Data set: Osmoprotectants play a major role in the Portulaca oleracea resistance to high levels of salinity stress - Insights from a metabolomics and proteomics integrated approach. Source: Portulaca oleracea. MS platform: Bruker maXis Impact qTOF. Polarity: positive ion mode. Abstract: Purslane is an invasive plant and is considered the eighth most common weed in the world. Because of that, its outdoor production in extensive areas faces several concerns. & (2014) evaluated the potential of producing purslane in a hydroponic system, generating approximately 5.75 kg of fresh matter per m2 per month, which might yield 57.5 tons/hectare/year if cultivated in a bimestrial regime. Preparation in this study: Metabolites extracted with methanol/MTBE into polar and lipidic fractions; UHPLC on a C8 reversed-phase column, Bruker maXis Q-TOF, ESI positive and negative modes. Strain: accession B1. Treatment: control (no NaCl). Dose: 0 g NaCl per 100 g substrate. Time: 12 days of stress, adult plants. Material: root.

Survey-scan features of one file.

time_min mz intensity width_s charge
17.18 921.7 3.1e3 14 1
17.22 900.8 5.2e3 15 1
17.28 371.3 3.7e3 6 -
17.32 323.1 3.6e3 5 -
17.37 371.3 4.1e3 4 -
17.41 323.1 3.3e3 2 -
17.44 371.3 4.3e3 3 -
17.45 323.1 3.3e3 2 -
17.49 323.1 3.5e3 3 -
17.50 305.0 5.1e3 2 -
17.53 371.3 4.1e3 8 -
17.53 922.0 3.4e3 43 -
17.55 305.1 7.7e3 5 -
17.56 622.0 3.7e3 323 -
17.56 548.4 3.4e3 434 -
17.56 824.8 3.1e3 11 1
17.56 435.3 3.8e3 205 -
17.61 323.1 3.4e3 3 -
17.63 872.7 2.9e3 12 -
17.64 851.8 5.0e3 13 1
17.66 871.7 3.8e3 13 -
17.66 850.8 9.8e3 10 -
17.71 897.7 4.7e3 7 -
17.72 878.8 2.6e3 22 1
17.73 323.1 4.1e3 8 -
17.73 881.7 3.0e3 21 -
17.76 876.8 1.1e4 16 1
17.76 305.1 7.0e3 7 -
17.76 898.7 3.5e3 21 1
17.78 922.0 4.0e3 6 -
17.78 307.2 2.7e3 15 -
17.79 323.1 3.0e3 6 -
17.80 371.3 4.5e3 5 -
17.81 897.7 5.6e3 3 -
17.86 897.7 4.4e3 11 -
17.86 323.1 4.0e3 4 -
17.86 922.0 3.1e3 5 -
17.88 305.1 6.7e3 30 -
17.88 371.3 4.7e3 5 1
17.88 902.8 3.5e3 19 -
17.91 371.3 4.5e3 6 -
17.93 547.4 7.3e3 54 -
17.96 323.1 3.9e3 2 -
18.01 323.1 4.1e3 3 -
18.06 371.3 3.9e3 5 -
18.07 622.0 3.3e3 45 1
18.10 922.0 3.1e3 12 -
18.14 323.1 3.5e3 7 -
18.16 391.3 5.5e3 50 -
18.21 922.0 3.6e3 17 -
18.21 371.3 3.4e3 8 -
18.21 323.1 2.7e3 2 -
18.24 429.2 2.8e3 12 -
18.52 922.0 3.2e3 10 -
19.39 294.9 2.6e3 17 -
19.70 371.3 2.6e3 2 -
